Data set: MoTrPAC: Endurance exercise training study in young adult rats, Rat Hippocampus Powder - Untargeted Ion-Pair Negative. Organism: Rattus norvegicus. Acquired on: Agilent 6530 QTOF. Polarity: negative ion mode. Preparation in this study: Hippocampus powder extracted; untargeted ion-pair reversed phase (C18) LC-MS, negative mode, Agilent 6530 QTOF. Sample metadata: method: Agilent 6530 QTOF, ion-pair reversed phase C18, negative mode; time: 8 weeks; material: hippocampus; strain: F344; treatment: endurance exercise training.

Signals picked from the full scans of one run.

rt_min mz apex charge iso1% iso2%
14.62 577.377 3.4e3 1 31 -
14.62 481.258 3.3e3 - - -
14.62 815.283 3.3e3 - - -
14.62 990.992 3.2e3 - - -
14.62 745.470 3.0e3 - - -
14.62 1160.947 2.6e3 - - -
14.62 646.328 2.5e3 - - -
14.62 567.105 2.0e3 - - -
14.62 505.344 2.0e3 - - -
14.62 985.235 1.7e3 - - -
14.62 1174.050 1.6e3 - - -
14.62 475.335 1.4e3 - - -
14.62 1186.048 1.4e3 - - -
14.62 394.175 1.4e3 - - -
14.62 563.126 1.4e3 - - -
14.62 491.324 1.3e3 - - -
14.62 557.177 1.2e3 - - -
14.62 647.317 1.2e3 - - -
14.62 1073.033 1.2e3 - - -
14.62 1101.022 1.2e3 - - -
14.62 1068.024 1.2e3 - - -
14.62 1193.046 1.2e3 - - -
14.62 964.023 1.2e3 - - -
14.62 1026.028 1.1e3 - - -
14.62 565.334 1.1e3 - - -
14.62 1011.029 1.1e3 - - -
14.63 645.313 4.2e3 - - -
14.63 730.290 2.8e3 - - -
14.63 475.164 2.7e3 - - -
14.63 900.258 2.5e3 - - -
14.63 518.259 2.3e3 - - -
14.63 982.007 1.8e3 - - -
14.63 624.335 1.6e3 - - -
14.63 906.996 1.4e3 - - -
14.63 551.321 1.3e3 - - -
14.63 1117.032 1.1e3 - - -
14.63 976.013 1.0e3 - - -
14.63 728.580 9.8e2 - - -
14.65 985.217 2.4e3 - - -
14.65 586.316 1.7e3 - - -
14.65 1130.130 1.6e3 - - -
14.65 491.314 1.4e3 - - -
14.65 1190.029 1.1e3 - - -
14.65 727.635 1.1e3 - - -
14.65 1039.023 1.1e3 - - -
14.65 1016.019 1.1e3 - - -
14.65 143.988 1.0e3 - - -
14.67 809.600 4.6e3 1 48 -
14.67 645.325 4.4e3 - - -
14.67 931.464 3.9e3 1 62 -
14.67 644.296 3.5e3 - - -
14.67 557.429 3.5e3 1 36 -
14.67 1038.423 3.1e3 - - -
14.67 478.149 1.8e3 - - -
14.67 554.454 1.7e3 - - -
14.67 1070.214 1.6e3 - - -
14.67 390.312 1.6e3 - - -
14.67 506.201 1.4e3 - - -
14.67 1146.053 1.3e3 - - -
14.67 571.331 1.1e3 - - -
14.67 1042.019 1.0e3 - - -
14.68 1094.022 1.3e3 - - -
14.68 1198.041 1.3e3 - - -
14.68 1082.017 1.2e3 - - -
14.68 1058.017 1.0e3 - - -
14.70 954.449 3.0e3 - - -
14.70 1123.402 2.5e3 - - -
14.70 130.945 2.3e3 - - -
14.70 737.058 1.6e3 - - -
14.70 1020.028 1.1e3 - - -
14.70 574.313 1.0e3 - - -
14.70 1114.036 9.9e2 1 63 -
14.72 616.250 2.5e3 - - -
14.72 557.282 2.3e3 - - -
14.72 728.267 1.7e3 - - -
14.72 397.226 1.7e3 - - -
14.72 493.337 1.7e3 - - -
14.72 526.316 1.3e3 - - -
14.72 558.295 1.3e3 - - -
14.72 871.245 1.2e3 - - -
14.72 441.252 1.2e3 - - -
14.73 494.297 3.8e3 - - -
14.73 1044.174 3.7e3 1 49 -
14.73 730.621 3.1e3 1 59 32
14.73 783.293 2.5e3 - - -
14.73 529.294 1.6e3 - - -
14.73 469.029 1.5e3 - - -
14.73 632.283 1.5e3 - - -
14.73 868.568 1.2e3 - - -
14.73 868.274 1.2e3 - - -
14.73 728.647 1.1e3 - - -
14.75 507.273 4.1e3 - - -
14.75 786.268 3.3e3 1 32 -
14.75 1129.153 3.0e3 1 42 -
14.75 327.195 2.6e3 - - -
14.75 1188.558 2.6e3 1 46 -
14.75 489.366 2.1e3 - - -
14.75 930.160 2.0e3 1 55 -
14.75 554.301 1.7e3 - - -
14.75 761.208 1.5e3 - - -
